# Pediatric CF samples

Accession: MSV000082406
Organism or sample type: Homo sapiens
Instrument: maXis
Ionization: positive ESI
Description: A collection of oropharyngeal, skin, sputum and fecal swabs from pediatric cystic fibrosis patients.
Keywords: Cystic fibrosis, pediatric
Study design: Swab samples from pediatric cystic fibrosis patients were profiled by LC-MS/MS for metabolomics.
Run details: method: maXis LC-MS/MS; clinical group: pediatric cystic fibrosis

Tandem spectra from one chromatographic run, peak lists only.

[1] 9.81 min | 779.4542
117.091 (31), 157.124 (14), 175.133 (27), 233.173 (29), 291.216 (11), 331.209 (9), 389.253 (9), 425.313 (10), 705.392 (10), 779.457 (100)

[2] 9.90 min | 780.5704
115.077 (39), 117.091 (61), 157.120 (53), 175.132 (67), 233.172 (100), 291.216 (64), 365.135 (44), 447.285 (41), 679.459 (38), 777.442 (37)

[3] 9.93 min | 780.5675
117.091 (100), 157.126 (56), 175.131 (80), 195.148 (45), 270.720 (26), 337.105 (39), 465.373 (26), 679.467 (34), 777.435 (29), 777.572 (33)

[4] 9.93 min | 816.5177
184.069 (57), 315.034 (57), 335.002 (57), 353.012 (84), 409.069 (68), 447.286 (95), 563.376 (56), 621.415 (100), 679.463 (56), 737.502 (88)

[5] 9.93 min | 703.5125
99.078 (15), 157.122 (13), 173.116 (14), 175.130 (35), 184.067 (18), 365.135 (100), 401.214 (16), 447.298 (13), 525.850 (15), 701.474 (16)

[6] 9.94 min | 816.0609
117.090 (28), 157.121 (24), 175.131 (42), 186.121 (23), 447.301 (29), 505.334 (25), 563.368 (20), 621.408 (22), 813.581 (31), 816.061 (100)

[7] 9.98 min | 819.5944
157.120 (12), 175.132 (21), 233.176 (18), 507.389 (12), 815.557 (49), 816.057 (100), 816.557 (78), 817.062 (26), 817.551 (20), 819.599 (11)

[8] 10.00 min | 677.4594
337.106 (44), 338.106 (15), 365.134 (100), 366.137 (21), 489.347 (9), 490.354 (5), 505.336 (5), 675.457 (12), 675.504 (7), 677.459 (48)

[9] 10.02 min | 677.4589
211.101 (7), 284.265 (7), 337.102 (51), 338.108 (14), 365.134 (100), 366.140 (32), 421.228 (7), 468.376 (7), 675.474 (9), 677.464 (63)

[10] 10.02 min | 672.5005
195.108 (41), 219.061 (32), 227.129 (88), 399.236 (100), 465.355 (47), 467.368 (67), 483.365 (51), 517.385 (33), 669.475 (33), 669.539 (31)

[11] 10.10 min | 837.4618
269.211 (3), 309.275 (8), 311.291 (6), 505.341 (4), 539.276 (4), 640.342 (4), 781.399 (4), 834.635 (7), 835.478 (24), 837.459 (100)

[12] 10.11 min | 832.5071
279.084 (26), 304.994 (23), 309.282 (39), 341.009 (28), 453.137 (21), 489.381 (32), 537.265 (100), 538.270 (30), 639.336 (72), 640.341 (36)

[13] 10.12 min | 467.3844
99.080 (10), 105.034 (15), 149.060 (19), 163.075 (11), 203.116 (7), 226.113 (9), 269.255 (15), 283.259 (20), 465.372 (36), 467.380 (100)

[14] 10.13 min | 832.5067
291.228 (31), 309.278 (28), 335.137 (19), 341.015 (23), 481.202 (31), 537.270 (100), 538.273 (25), 639.333 (74), 640.338 (24), 830.637 (25)

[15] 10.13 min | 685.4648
155.103 (8), 195.119 (8), 403.247 (12), 405.219 (21), 471.312 (11), 491.375 (17), 513.344 (12), 682.533 (17), 683.479 (23), 685.466 (100)

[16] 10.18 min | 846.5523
177.160 (12), 355.025 (42), 356.029 (19), 373.045 (12), 411.090 (23), 447.299 (11), 485.164 (18), 505.345 (12), 597.294 (11), 844.577 (100)

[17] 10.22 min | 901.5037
293.214 (6), 307.224 (7), 348.181 (6), 635.337 (7), 721.507 (6), 898.695 (6), 898.757 (7), 899.627 (16), 899.709 (8), 901.505 (100)

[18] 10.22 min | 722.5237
117.092 (35), 233.173 (42), 283.261 (100), 284.267 (23), 447.299 (22), 621.421 (35), 679.460 (25), 719.507 (24), 720.509 (23), 720.629 (41)

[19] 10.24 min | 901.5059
233.152 (5), 293.208 (6), 307.255 (5), 433.053 (5), 461.325 (5), 461.362 (7), 898.684 (6), 899.632 (10), 899.729 (7), 901.504 (100)

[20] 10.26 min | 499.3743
83.054 (6), 95.028 (7), 109.064 (7), 217.119 (10), 243.134 (100), 244.136 (9), 408.745 (7), 497.348 (11), 497.405 (15), 499.371 (53)

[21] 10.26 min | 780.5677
117.091 (54), 157.125 (50), 175.132 (85), 233.176 (100), 291.215 (43), 337.104 (50), 465.369 (35), 505.349 (30), 563.377 (52), 778.634 (43)

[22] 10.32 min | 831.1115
117.090 (19), 175.132 (34), 233.175 (19), 291.209 (14), 337.101 (41), 517.388 (100), 518.391 (29), 519.390 (14), 827.606 (16), 829.571 (18)

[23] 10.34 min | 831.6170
175.132 (33), 309.277 (19), 337.101 (26), 465.344 (16), 517.381 (100), 518.386 (29), 519.397 (30), 829.583 (30), 829.633 (29), 830.063 (16)

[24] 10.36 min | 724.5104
117.092 (81), 175.135 (80), 186.125 (50), 233.172 (51), 244.165 (48), 283.262 (100), 447.295 (45), 621.414 (70), 679.454 (54), 721.545 (54)

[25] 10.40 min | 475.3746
93.070 (10), 133.103 (9), 171.137 (7), 191.104 (100), 192.110 (19), 217.120 (7), 337.104 (7), 473.268 (8), 473.377 (6), 475.371 (18)

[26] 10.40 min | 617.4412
123.118 (11), 303.186 (12), 311.297 (18), 312.304 (16), 331.151 (10), 333.168 (41), 335.181 (16), 615.407 (17), 615.450 (28), 617.439 (100)

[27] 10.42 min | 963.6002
309.278 (5), 310.285 (5), 337.271 (13), 338.275 (17), 339.288 (6), 600.503 (5), 618.513 (8), 961.700 (7), 961.732 (7), 963.602 (100)

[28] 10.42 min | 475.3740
94.077 (9), 157.098 (9), 191.104 (100), 191.143 (9), 203.102 (9), 217.034 (9), 217.121 (8), 337.106 (18), 473.365 (10), 475.371 (28)

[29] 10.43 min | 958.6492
145.051 (11), 163.061 (9), 309.277 (23), 335.255 (9), 337.271 (100), 338.275 (20), 599.501 (19), 600.505 (12), 617.517 (37), 618.521 (10)

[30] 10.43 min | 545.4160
140.119 (8), 148.119 (7), 251.192 (7), 261.145 (100), 261.204 (8), 262.145 (21), 263.154 (11), 283.259 (11), 543.390 (8), 545.410 (51)

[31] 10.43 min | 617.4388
135.117 (7), 233.083 (10), 311.266 (7), 311.291 (8), 331.153 (8), 333.160 (15), 335.189 (8), 615.419 (11), 615.482 (9), 617.433 (100)

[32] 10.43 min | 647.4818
180.989 (16), 247.125 (8), 284.269 (11), 317.177 (10), 325.274 (8), 333.202 (7), 337.105 (81), 355.282 (9), 645.465 (23), 647.479 (100)

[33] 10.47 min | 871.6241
117.090 (49), 175.133 (88), 186.124 (40), 233.175 (65), 291.214 (31), 505.328 (38), 708.653 (28), 737.503 (33), 869.147 (46), 871.629 (100)

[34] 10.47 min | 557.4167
147.043 (9), 165.094 (15), 167.104 (10), 275.159 (10), 299.163 (11), 301.175 (100), 301.235 (9), 302.180 (20), 303.191 (26), 557.421 (19)

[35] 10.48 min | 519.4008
79.053 (8), 97.060 (9), 119.084 (8), 161.135 (10), 233.113 (34), 234.117 (14), 235.132 (100), 236.134 (19), 517.387 (18), 519.403 (21)

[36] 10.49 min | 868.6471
117.092 (52), 157.123 (36), 175.135 (100), 186.123 (41), 233.175 (65), 291.217 (42), 407.297 (35), 447.292 (29), 563.377 (48), 868.639 (45)

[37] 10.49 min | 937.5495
175.139 (2), 401.266 (2), 469.092 (2), 525.150 (2), 613.018 (2), 934.700 (5), 935.535 (47), 935.658 (4), 935.719 (2), 937.551 (100)

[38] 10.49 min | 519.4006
113.057 (7), 147.117 (6), 217.123 (10), 233.109 (13), 234.116 (9), 235.130 (100), 235.171 (7), 346.229 (7), 517.382 (11), 519.399 (48)

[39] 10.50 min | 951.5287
309.278 (9), 325.275 (9), 337.105 (8), 409.005 (7), 555.394 (7), 652.341 (9), 949.542 (10), 949.605 (13), 949.755 (9), 951.532 (100)

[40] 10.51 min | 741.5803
139.081 (6), 195.134 (6), 207.095 (6), 250.152 (6), 337.100 (12), 445.266 (6), 487.287 (5), 739.462 (7), 739.508 (11), 741.583 (100)

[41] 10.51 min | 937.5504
209.159 (1), 395.020 (3), 413.035 (4), 469.100 (2), 470.097 (3), 525.164 (1), 526.176 (2), 539.281 (1), 935.533 (29), 937.548 (100)

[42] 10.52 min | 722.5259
117.090 (67), 157.123 (50), 175.133 (100), 233.176 (81), 283.262 (94), 389.250 (36), 447.291 (51), 505.331 (72), 621.421 (46), 720.634 (53)

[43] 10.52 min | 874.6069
175.133 (26), 186.124 (26), 215.142 (32), 244.166 (31), 563.375 (26), 621.416 (31), 871.127 (59), 871.633 (38), 872.129 (42), 874.603 (100)

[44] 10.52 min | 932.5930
393.007 (35), 395.022 (81), 411.022 (54), 413.035 (100), 467.087 (24), 469.096 (83), 523.150 (30), 525.158 (93), 581.222 (34), 655.296 (23)

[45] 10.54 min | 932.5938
395.024 (76), 411.016 (25), 413.035 (100), 414.036 (22), 469.098 (68), 525.157 (76), 526.161 (21), 581.220 (29), 655.292 (30), 711.355 (31)

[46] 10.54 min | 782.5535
117.091 (38), 157.119 (37), 175.132 (100), 186.125 (33), 233.173 (75), 291.216 (36), 349.254 (33), 621.418 (29), 679.454 (31), 737.509 (29)

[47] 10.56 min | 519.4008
159.116 (2), 175.106 (2), 180.999 (2), 233.115 (8), 235.130 (100), 236.133 (24), 261.143 (4), 365.136 (2), 517.358 (3), 519.399 (20)

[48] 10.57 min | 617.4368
135.077 (17), 307.187 (13), 311.305 (11), 333.168 (38), 359.221 (12), 417.330 (12), 517.378 (11), 615.423 (19), 615.458 (22), 617.438 (100)

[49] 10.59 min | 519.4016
123.118 (4), 143.088 (4), 217.122 (5), 233.113 (5), 235.131 (100), 236.132 (28), 423.269 (5), 516.355 (4), 516.416 (7), 519.404 (35)

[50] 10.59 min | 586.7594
117.091 (52), 175.134 (52), 186.125 (51), 233.175 (44), 301.179 (37), 389.248 (93), 447.297 (57), 505.332 (46), 563.378 (67), 583.439 (100)

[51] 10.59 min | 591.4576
305.172 (9), 307.187 (100), 308.198 (12), 319.184 (8), 389.247 (19), 447.286 (15), 505.340 (10), 563.379 (12), 589.440 (12), 591.460 (37)

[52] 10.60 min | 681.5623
167.100 (4), 199.167 (13), 337.103 (45), 338.111 (10), 365.134 (100), 366.138 (28), 367.139 (8), 401.228 (4), 679.538 (4), 681.564 (43)

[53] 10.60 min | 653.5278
337.104 (100), 337.262 (3), 338.108 (26), 339.099 (4), 361.235 (4), 401.228 (8), 411.357 (6), 651.464 (7), 651.514 (7), 653.526 (38)

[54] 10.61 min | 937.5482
307.264 (4), 395.027 (4), 396.025 (5), 413.034 (4), 414.041 (2), 469.100 (5), 470.100 (2), 526.158 (2), 935.531 (13), 937.547 (100)

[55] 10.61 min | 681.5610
177.110 (6), 199.169 (7), 337.102 (51), 338.109 (6), 365.136 (100), 366.139 (19), 367.141 (5), 401.233 (9), 678.535 (7), 681.562 (44)

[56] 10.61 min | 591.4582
199.170 (14), 305.169 (10), 307.186 (100), 308.192 (13), 438.287 (11), 505.330 (16), 564.393 (12), 588.547 (15), 589.726 (13), 591.452 (29)

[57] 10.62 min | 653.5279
141.092 (3), 153.091 (3), 337.103 (100), 338.108 (20), 361.237 (4), 401.224 (6), 650.467 (3), 651.474 (6), 651.523 (12), 653.530 (47)

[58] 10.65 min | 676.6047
199.166 (7), 283.260 (96), 284.269 (14), 337.104 (32), 343.220 (5), 365.134 (100), 366.134 (10), 421.342 (5), 615.476 (6), 674.500 (6)

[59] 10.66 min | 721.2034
117.090 (51), 157.123 (46), 175.134 (57), 215.146 (42), 233.173 (64), 283.260 (100), 291.214 (50), 447.293 (40), 505.331 (42), 621.412 (59)

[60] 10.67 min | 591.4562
199.170 (22), 305.167 (21), 307.185 (100), 308.189 (22), 319.189 (53), 447.294 (23), 505.339 (21), 563.370 (20), 589.446 (62), 591.449 (24)
